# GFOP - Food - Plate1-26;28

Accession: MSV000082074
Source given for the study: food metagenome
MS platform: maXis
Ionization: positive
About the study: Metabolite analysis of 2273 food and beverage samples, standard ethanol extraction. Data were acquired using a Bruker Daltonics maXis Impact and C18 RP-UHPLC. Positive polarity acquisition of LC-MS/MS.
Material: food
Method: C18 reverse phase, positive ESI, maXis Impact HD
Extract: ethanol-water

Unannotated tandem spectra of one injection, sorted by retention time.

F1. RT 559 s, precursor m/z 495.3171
mz,intensity
89.0575,2
174.0733,2
311.2899,33
312.2949,7
492.3148,2
492.8136,2
493.3025,3
493.7993,1
495.3170,100

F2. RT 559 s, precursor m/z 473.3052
mz,intensity
89.0587,4
95.0836,4
133.0840,3
139.0516,3
174.0701,6
196.0834,5
218.0969,5
277.0921,3
311.2912,70
312.2932,21
338.2122,2
470.2968,12
470.7973,13
473.3032,100

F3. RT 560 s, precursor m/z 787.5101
mz,intensity
184.0706,10
311.2912,1
312.2931,1
787.5103,100

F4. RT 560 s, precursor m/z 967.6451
mz,intensity
311.2910,7
312.2935,4
313.3005,1
879.5917,4
880.5976,2
881.6030,1
963.6122,17
964.6157,22
965.6226,9
967.6449,100

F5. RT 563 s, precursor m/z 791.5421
mz,intensity
184.0706,1
311.2912,1
312.2947,1
791.5427,100

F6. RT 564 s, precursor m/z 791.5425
mz,intensity
184.0707,2
311.2911,1
312.2942,1
791.5424,100

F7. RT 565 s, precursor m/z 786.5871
mz,intensity
133.0840,8
184.0711,63
185.0734,3
311.2910,100
312.2936,21
786.5842,3

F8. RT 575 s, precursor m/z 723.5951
mz,intensity
263.2319,1
311.2900,3
395.3087,1
603.5363,1
720.4879,2
721.4553,1
721.5119,1
723.5941,100

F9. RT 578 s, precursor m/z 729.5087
mz,intensity
97.1014,2
311.2933,2
381.3811,3
552.4997,3
601.5142,5
603.5275,5
645.6164,2
726.4796,4
727.4573,8
727.5092,9
727.9524,4
729.5056,100

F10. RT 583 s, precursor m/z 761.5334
mz,intensity
184.0712,100
185.0728,6
758.5671,8
759.5660,4
761.5348,22

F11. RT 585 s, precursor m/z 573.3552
mz,intensity
99.0425,2
339.3223,8
340.3268,2
571.4117,6
573.3560,100

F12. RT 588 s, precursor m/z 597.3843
mz,intensity
311.2934,27
339.3227,10
595.3741,10
595.4135,8
595.8732,15
597.3843,100

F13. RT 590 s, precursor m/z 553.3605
mz,intensity
311.2878,5
339.3252,11
340.3221,2
377.2176,2
550.6232,16
551.3580,3
551.4171,2
551.6240,6
553.3597,100

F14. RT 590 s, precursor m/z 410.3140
mz,intensity
123.1148,8
150.0683,18
151.0738,100
152.0771,22
165.0908,7
177.0864,15
189.0889,36
191.1034,30
203.1046,18
204.1083,7
205.1220,8
217.1192,10
231.1360,7
410.3125,11

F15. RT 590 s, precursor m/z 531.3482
mz,intensity
203.0496,5
339.3252,9
365.1070,7
531.3467,100

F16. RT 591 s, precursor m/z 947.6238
mz,intensity
283.2585,9
339.3212,11
625.5209,10
947.6196,100

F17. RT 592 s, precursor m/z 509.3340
mz,intensity
339.3231,22
509.3351,100

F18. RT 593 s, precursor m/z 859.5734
mz,intensity
184.0711,4
283.0145,3
559.4680,1
599.5090,2
857.5616,1
859.5690,100

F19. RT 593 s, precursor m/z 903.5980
mz,intensity
152.0696,7
188.0876,8
305.9802,9
311.2896,12
339.3228,50
340.3287,8
365.0968,9
597.4854,100
598.4865,66
599.4958,11
736.5236,19
737.5348,12
901.7145,28
903.5982,73

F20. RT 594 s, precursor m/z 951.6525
mz,intensity
184.0724,2
335.2514,2
337.2682,3
339.3177,3
340.3263,2
597.4857,1
615.4924,1
947.6159,2
948.6281,3
949.6016,1
951.6536,100

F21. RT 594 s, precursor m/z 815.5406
mz,intensity
184.0710,100
284.8138,5
311.2902,7
339.3236,6
629.5480,5
673.6013,6
692.6463,5
813.5272,7
815.5417,99

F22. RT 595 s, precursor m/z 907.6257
mz,intensity
305.9766,3
339.3236,3
340.3286,2
365.0964,1
736.5302,3
737.5314,2
903.5969,1
904.5999,1
905.6111,1
907.6288,100

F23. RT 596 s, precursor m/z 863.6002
mz,intensity
339.3243,1
340.3246,1
861.5776,1
863.6017,100

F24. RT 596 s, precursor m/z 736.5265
mz,intensity
184.0716,3
597.4723,2
619.4664,2
733.5433,3
736.5307,100

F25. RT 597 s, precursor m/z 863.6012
mz,intensity
207.9972,1
283.0144,1
339.3243,2
340.3259,2
341.3257,1
559.4674,1
560.4779,1
603.5268,1
859.5811,1
860.5754,4
861.5774,2
863.6002,100

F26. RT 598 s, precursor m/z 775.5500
mz,intensity
184.0716,9
185.0745,1
339.3218,1
340.3257,1
773.5275,1
775.5492,100

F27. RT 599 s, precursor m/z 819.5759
mz,intensity
184.0717,22
185.0765,4
283.2617,4
365.1049,5
633.5701,5
634.5780,3
692.6454,3
815.5435,3
816.5479,6
817.5494,9
819.5742,100

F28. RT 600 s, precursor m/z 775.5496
mz,intensity
184.0712,100
185.0734,6
365.1014,4
772.5059,3
772.5413,3
773.5403,6
775.5491,23

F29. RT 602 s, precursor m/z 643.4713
mz,intensity
340.3277,1
641.4625,1
643.4719,100

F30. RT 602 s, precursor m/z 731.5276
mz,intensity
109.0999,5
183.0367,5
184.0702,6
203.0463,7
265.2518,6
339.2898,9
365.1021,4
602.5212,9
603.5334,36
604.5326,20
605.5450,11
728.5082,12
729.5208,100
731.5320,62
